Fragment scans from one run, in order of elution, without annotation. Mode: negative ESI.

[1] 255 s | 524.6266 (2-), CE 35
[78.9588,38]
[111.0195,18]
[128.0348,20]
[158.9249,20]
[189.0877,35]
[272.9558,16]
[300.1201,16]
[384.9825,16]
[402.9957,42]
[524.6259,100]

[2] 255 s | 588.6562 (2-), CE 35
[78.9587,43]
[111.0198,9]
[158.9249,27]
[272.9567,17]
[323.0291,11]
[384.9842,13]
[402.9949,33]
[428.1790,9]
[588.6555,100]
[774.3195,10]

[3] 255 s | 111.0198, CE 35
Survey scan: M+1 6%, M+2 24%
[50.0155,51]
[76.0348,48]
[93.0439,49]
[111.0197,100]

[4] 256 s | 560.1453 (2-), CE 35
[78.9586,38]
[111.0197,16]
[158.9248,23]
[173.5430,24]
[272.9577,21]
[370.6750,15]
[384.9843,25]
[402.9940,24]
[551.1417,16]
[560.1440,100]

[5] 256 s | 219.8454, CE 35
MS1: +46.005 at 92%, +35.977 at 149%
[51.8957,85]
[56.9095,85]
[73.0068,87]
[110.1460,100]
[184.0121,95]
[187.1407,84]

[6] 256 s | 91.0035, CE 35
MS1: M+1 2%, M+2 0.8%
[51.4096,83]
[53.2393,80]
[56.9616,84]
[72.6497,100]
[73.6135,73]
[76.2906,91]
[85.1484,100]

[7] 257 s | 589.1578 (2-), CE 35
[78.9588,75]
[111.0195,15]
[158.9251,46]
[272.9569,24]
[323.0286,15]
[384.9839,23]
[402.9946,44]
[428.1791,14]
[589.1569,100]
[774.3199,15]

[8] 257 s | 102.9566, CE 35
[50.3906,82]
[51.8906,95]
[61.2660,86]
[69.0559,89]
[70.6067,98]
[71.2513,86]
[72.6362,100]
[83.1785,84]
[83.9997,99]
[99.3226,88]

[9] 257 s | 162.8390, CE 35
[61.9879,88]
[65.0817,26]
[66.0814,31]
[80.0579,30]
[92.9420,28]
[96.9256,29]
[100.1021,38]
[105.0863,36]
[162.8389,100]

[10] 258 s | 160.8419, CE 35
[55.0628,24]
[74.8839,24]
[140.0530,24]
[160.8418,100]

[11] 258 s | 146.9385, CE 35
[61.9881,100]

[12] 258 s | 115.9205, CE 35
[57.0556,34]
[81.0565,51]
[82.1066,42]
[99.9254,100]
[115.9204,61]

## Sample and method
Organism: Vibrio cholerae
Acquired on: Thermo Fusion Orbitrap
Sample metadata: strain: N16961 background; method: rp neg; material: bacterial cells; sample source: Bacterial origin; factor: mutanat
Data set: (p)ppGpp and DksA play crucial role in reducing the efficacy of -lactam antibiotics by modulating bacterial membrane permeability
